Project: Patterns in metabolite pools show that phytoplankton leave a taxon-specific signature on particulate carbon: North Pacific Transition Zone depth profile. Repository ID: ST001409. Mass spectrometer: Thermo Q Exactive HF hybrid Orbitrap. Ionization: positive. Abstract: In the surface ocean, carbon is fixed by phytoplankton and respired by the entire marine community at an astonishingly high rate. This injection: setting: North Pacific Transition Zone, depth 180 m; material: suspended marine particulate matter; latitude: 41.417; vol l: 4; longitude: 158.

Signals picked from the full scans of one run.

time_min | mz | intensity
9.34 | 89.035 | 1.0e5
9.34 | 124.897 | 9.9e4
9.34 | 85.040 | 9.4e4
9.34 | 117.102 | 8.9e4
9.34 | 181.108 | 8.6e4
9.34 | 158.092 | 8.3e4
9.34 | 193.109 | 8.1e4
9.34 | 169.108 | 7.7e4
9.34 | 184.108 | 7.0e4
9.34 | 196.108 | 6.9e4
9.34 | 85.051 | 6.9e4
9.34 | 153.074 | 6.5e4
9.34 | 144.077 | 6.4e4
9.34 | 156.113 | 6.4e4
9.34 | 130.061 | 6.2e4
9.34 | 202.108 | 5.7e4
9.34 | 130.050 | 5.4e4
9.34 | 405.200 | 5.3e4
9.34 | 173.128 | 5.2e4
9.34 | 155.118 | 5.1e4
9.34 | 326.844 | 4.8e4
9.34 | 159.113 | 4.7e4
9.34 | 165.077 | 4.7e4
9.34 | 113.046 | 4.5e4
9.34 | 220.119 | 4.5e4
9.34 | 189.123 | 4.4e4
9.34 | 187.004 | 4.3e4
9.34 | 169.072 | 4.2e4
9.34 | 163.087 | 4.2e4
9.34 | 60.056 | 4.1e4
9.34 | 108.056 | 3.8e4
9.34 | 208.108 | 3.7e4
9.34 | 179.118 | 3.2e4
9.34 | 133.076 | 3.1e4
9.34 | 166.134 | 3.0e4
9.34 | 165.924 | 3.0e4
9.34 | 177.077 | 2.9e4
9.34 | 172.153 | 2.9e4
9.34 | 240.123 | 2.9e4
9.34 | 168.088 | 2.9e4
9.35 | 324.846 | 1.1e5
9.35 | 126.895 | 9.5e4
9.35 | 145.979 | 9.3e4
9.35 | 444.867 | 9.2e4
9.35 | 221.897 | 6.3e4
9.35 | 194.887 | 5.7e4
9.35 | 172.097 | 4.7e4
9.35 | 196.144 | 3.7e4
9.35 | 149.071 | 3.6e4
9.35 | 219.124 | 3.6e4
9.35 | 317.171 | 3.6e4
9.35 | 245.150 | 3.4e4
9.35 | 188.958 | 3.3e4
9.35 | 122.060 | 3.2e4
9.37 | 444.270 | 1.6e5
9.37 | 130.967 | 1.4e5
9.37 | 335.985 | 1.4e5
9.37 | 442.869 | 8.9e4
9.37 | 192.888 | 6.4e4
9.37 | 132.965 | 6.4e4
9.37 | 272.970 | 6.3e4
9.37 | 115.095 | 4.9e4
9.37 | 128.954 | 4.3e4
9.37 | 456.885 | 3.6e4
9.38 | 337.983 | 1.3e5
9.38 | 97.992 | 1.2e5
9.38 | 146.081 | 1.1e5
9.38 | 187.144 | 1.0e5
9.38 | 219.899 | 7.0e4
9.38 | 200.103 | 6.4e4
9.38 | 650.979 | 4.9e4
9.38 | 586.143 | 4.6e4
9.38 | 190.957 | 3.4e4
9.38 | 167.007 | 3.3e4
9.38 | 478.962 | 3.2e4
9.38 | 239.128 | 2.8e4
9.38 | 284.196 | 2.7e4
9.40 | 165.008 | 7.6e4
9.40 | 300.192 | 7.3e4
9.40 | 229.118 | 5.7e4
9.40 | 212.257 | 5.5e4
9.40 | 439.891 | 4.9e4
9.40 | 192.138 | 4.2e4
9.40 | 634.271 | 3.7e4
9.40 | 161.096 | 3.7e4
9.40 | 261.160 | 3.2e4
9.40 | 284.160 | 2.9e4
9.41 | 180.044 | 1.5e5
9.41 | 446.168 | 1.1e5
9.41 | 275.143 | 8.6e4
9.41 | 414.989 | 4.7e4
9.41 | 390.575 | 4.2e4
9.41 | 186.149 | 4.1e4
9.41 | 147.977 | 3.7e4
9.41 | 275.103 | 3.6e4
9.41 | 211.931 | 3.4e4
9.41 | 357.098 | 3.3e4
9.41 | 113.084 | 2.9e4
9.41 | 204.113 | 2.8e4
9.43 | 549.071 | 1.6e5
9.43 | 656.253 | 1.2e5
9.43 | 496.119 | 5.7e4
9.43 | 428.275 | 4.1e4
9.43 | 154.061 | 3.8e4
9.43 | 252.144 | 3.4e4
9.43 | 380.173 | 2.5e4
9.44 | 315.158 | 1.5e5
9.44 | 547.073 | 1.4e5
9.44 | 187.108 | 1.2e5
9.44 | 113.035 | 8.5e4
9.44 | 588.142 | 5.1e4
9.44 | 323.175 | 4.8e4
9.44 | 93.045 | 4.1e4
9.44 | 313.996 | 3.6e4
9.46 | 152.074 | 1.1e5
9.46 | 497.118 | 6.3e4
9.46 | 130.134 | 4.8e4
9.46 | 121.040 | 4.1e4
9.46 | 760.158 | 3.8e4
9.46 | 602.662 | 3.6e4
9.46 | 105.045 | 3.5e4
9.46 | 243.207 | 3.4e4
9.46 | 340.165 | 3.4e4
9.47 | 190.144 | 1.3e5
9.47 | 503.124 | 7.6e4
9.47 | 80.948 | 7.2e4
9.47 | 336.613 | 6.3e4
9.47 | 149.060 | 6.1e4
9.47 | 391.574 | 5.9e4
9.47 | 285.030 | 5.7e4
9.47 | 291.069 | 5.5e4
9.47 | 336.326 | 3.8e4
9.47 | 297.159 | 3.5e4
9.47 | 97.065 | 3.3e4
9.47 | 216.095 | 3.2e4
9.47 | 105.034 | 2.8e4
9.47 | 120.095 | 2.8e4
9.49 | 283.282 | 6.7e4
9.49 | 215.103 | 6.1e4
9.49 | 333.196 | 4.9e4
9.49 | 550.708 | 4.5e4
9.49 | 354.051 | 4.3e4
9.49 | 657.255 | 4.2e4
9.49 | 652.977 | 4.0e4
9.49 | 64.065 | 3.7e4
9.49 | 758.160 | 3.6e4
9.49 | 151.050 | 3.2e4
9.49 | 112.062 | 2.9e4
9.49 | 201.124 | 2.6e4
9.50 | 445.666 | 5.4e4
9.50 | 447.161 | 5.0e4
9.50 | 395.941 | 3.5e4
9.50 | 210.076 | 3.2e4
9.50 | 251.985 | 3.0e4
9.52 | 172.133 | 1.5e5
9.52 | 292.035 | 1.5e5
9.52 | 251.991 | 1.0e5
9.52 | 294.032 | 6.4e4
9.52 | 131.163 | 3.5e4
9.53 | 315.043 | 7.2e4
9.53 | 134.081 | 5.4e4
9.53 | 204.124 | 3.5e4
9.53 | 295.130 | 3.4e4
9.53 | 382.200 | 3.2e4
9.53 | 185.092 | 3.0e4
9.53 | 521.217 | 2.9e4
9.53 | 288.144 | 2.9e4
9.53 | 130.106 | 2.7e4
9.53 | 239.149 | 2.5e4
9.55 | 270.148 | 8.7e4
9.55 | 122.547 | 4.9e4
9.55 | 349.994 | 4.3e4
9.55 | 368.600 | 3.6e4
9.55 | 225.123 | 3.2e4
9.55 | 241.004 | 3.0e4
9.55 | 183.102 | 2.8e4
9.55 | 393.944 | 2.8e4
9.55 | 469.705 | 2.8e4
9.55 | 108.056 | 2.7e4
9.55 | 100.059 | 2.6e4
9.55 | 194.080 | 2.6e4
9.58 | 408.175 | 1.1e5
9.58 | 95.086 | 3.7e4
9.58 | 154.072 | 2.6e4
9.59 | 757.016 | 4.0e4
9.59 | 119.069 | 3.4e4
9.59 | 239.128 | 3.3e4
9.59 | 238.111 | 3.3e4
9.59 | 759.014 | 3.1e4
9.59 | 142.123 | 2.7e4
9.59 | 172.109 | 2.6e4
9.61 | 149.071 | 3.8e4
9.61 | 153.066 | 3.4e4
9.61 | 188.092 | 3.3e4
9.61 | 261.160 | 3.0e4
9.61 | 98.097 | 2.8e4
9.61 | 240.123 | 2.7e4
9.62 | 217.107 | 5.5e4
9.62 | 227.148 | 4.9e4
9.62 | 539.227 | 4.0e4
